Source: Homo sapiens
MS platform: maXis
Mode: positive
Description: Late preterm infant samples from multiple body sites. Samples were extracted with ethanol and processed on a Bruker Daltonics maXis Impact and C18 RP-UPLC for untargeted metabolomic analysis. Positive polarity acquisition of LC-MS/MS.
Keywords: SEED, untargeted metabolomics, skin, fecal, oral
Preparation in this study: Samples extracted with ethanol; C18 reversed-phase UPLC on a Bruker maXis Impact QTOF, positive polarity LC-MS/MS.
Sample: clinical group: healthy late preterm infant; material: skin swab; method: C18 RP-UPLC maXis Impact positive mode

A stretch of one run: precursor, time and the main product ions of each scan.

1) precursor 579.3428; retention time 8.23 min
153.000 6, 162.982 6, 180.994 47, 199.005 12, 219.011 9, 235.006 34, 237.057 9, 244.991 21, 263.001 100, 264.005 11, 319.066 15, 337.078 5, 393.142 7, 449.206 8

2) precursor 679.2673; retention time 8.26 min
337.035 5, 337.113 53, 338.118 12, 365.145 100, 366.149 28, 393.096 7, 525.197 5, 581.257 23, 582.264 11, 637.320 22, 638.329 8

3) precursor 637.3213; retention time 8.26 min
147.120 5, 337.034 17, 393.097 29, 394.099 5, 469.128 5, 525.192 27, 526.195 7, 581.256 100, 582.260 33, 583.263 6, 637.321 38

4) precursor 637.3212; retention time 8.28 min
147.120 7, 239.052 4, 337.032 28, 393.096 36, 394.100 7, 469.128 6, 525.194 34, 526.196 8, 581.257 100, 582.261 35, 583.262 5, 637.321 35

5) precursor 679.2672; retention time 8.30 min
337.035 7, 337.112 51, 338.118 10, 365.144 100, 366.150 18, 393.096 12, 525.194 12, 581.257 59, 582.260 17, 637.321 39, 638.320 12

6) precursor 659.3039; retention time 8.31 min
136.064 3, 657.470 12, 659.305 100

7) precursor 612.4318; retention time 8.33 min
233.182 3, 283.269 4, 337.114 4, 561.259 3, 609.402 4, 610.429 4, 612.430 100

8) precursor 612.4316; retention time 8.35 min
269.145 2, 315.105 2, 317.180 9, 563.391 3, 609.359 3, 609.436 9, 609.918 3, 612.426 100

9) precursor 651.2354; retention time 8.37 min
337.112 100, 338.117 19, 647.485 4, 648.490 13, 649.484 4

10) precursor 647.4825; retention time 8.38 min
337.112 100, 338.115 11, 647.485 65

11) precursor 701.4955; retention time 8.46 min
365.148 3, 699.471 2, 701.497 100

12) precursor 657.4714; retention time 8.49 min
311.298 2, 337.114 3, 338.113 3, 339.124 2, 654.423 2, 655.426 2, 655.480 2, 657.469 100

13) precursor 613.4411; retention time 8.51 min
317.182 3, 337.113 2, 461.277 2, 610.434 2, 611.344 2, 611.422 13, 611.918 12, 613.442 100

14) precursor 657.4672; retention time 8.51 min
338.115 6, 655.444 5, 657.470 100

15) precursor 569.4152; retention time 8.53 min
123.120 7, 311.302 4, 368.362 21, 369.361 5, 569.414 100

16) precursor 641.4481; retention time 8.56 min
325.202 4, 337.109 5, 638.411 3, 639.432 4, 641.448 100

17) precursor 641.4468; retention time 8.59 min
117.091 2, 227.130 1, 233.182 2, 325.204 3, 326.216 1, 337.111 5, 447.304 1, 505.344 2, 639.452 2, 641.446 100

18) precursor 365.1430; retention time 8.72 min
81.069 7, 105.073 5, 109.104 7, 119.087 6, 133.103 5, 135.116 6, 145.107 14, 147.119 8, 159.118 12, 173.134 9, 199.148 7, 243.103 5, 365.144 100

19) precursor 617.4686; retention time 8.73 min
289.945 5, 317.176 6, 331.958 7, 351.969 7, 393.975 17, 413.988 7, 415.983 12, 455.994 11, 476.002 18, 477.996 30, 540.014 74, 558.025 30, 615.449 7, 617.472 100

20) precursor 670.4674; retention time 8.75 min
337.129 3, 365.152 3, 667.430 9, 667.523 7, 668.426 4, 668.488 4, 670.469 100

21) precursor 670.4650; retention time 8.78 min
215.152 1, 325.205 2, 337.113 1, 371.246 1, 447.301 2, 563.388 2, 667.415 4, 667.524 3, 667.974 2, 668.418 2, 668.518 2, 670.467 100

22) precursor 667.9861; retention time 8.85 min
664.478 100, 665.444 66, 665.494 98

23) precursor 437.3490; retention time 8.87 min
95.087 1, 133.105 1, 173.136 1, 215.148 1, 401.322 1, 419.341 3, 420.344 1, 437.349 100

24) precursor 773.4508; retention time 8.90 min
337.112 30, 338.115 6, 459.331 100, 460.336 30, 461.339 9

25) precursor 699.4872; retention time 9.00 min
117.091 2, 157.105 1, 157.127 1, 337.110 2, 447.300 1, 459.334 1, 505.347 2, 563.387 1, 696.537 1, 697.490 2, 699.488 100

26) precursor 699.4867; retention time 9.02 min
117.091 2, 175.136 2, 186.125 1, 349.188 1, 389.251 1, 401.361 1, 447.301 1, 448.296 1, 505.349 2, 563.376 1, 697.501 1, 699.488 100

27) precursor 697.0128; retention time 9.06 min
186.124 5, 337.109 8, 355.296 10, 384.331 100, 385.336 11, 389.257 5, 401.361 40, 505.342 7, 665.609 31, 666.614 6, 679.481 5, 693.467 8, 694.465 9, 695.473 7

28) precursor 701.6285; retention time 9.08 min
105.069 5, 355.303 9, 365.144 7, 384.331 81, 385.336 33, 401.359 46, 402.360 10, 665.607 26, 666.612 15, 698.476 33, 698.980 27, 699.485 100, 699.988 84

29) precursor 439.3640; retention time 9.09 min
109.103 5, 145.107 3, 149.097 7, 149.133 4, 163.114 3, 177.127 3, 233.160 7, 233.191 3, 243.213 3, 287.240 8, 301.221 3, 302.221 3, 421.361 4, 439.364 100

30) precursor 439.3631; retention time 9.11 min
131.087 3, 133.103 4, 137.098 3, 149.062 3, 149.099 5, 187.147 3, 189.167 4, 191.144 4, 233.157 3, 233.198 3, 287.245 7, 301.215 4, 421.356 3, 439.364 100
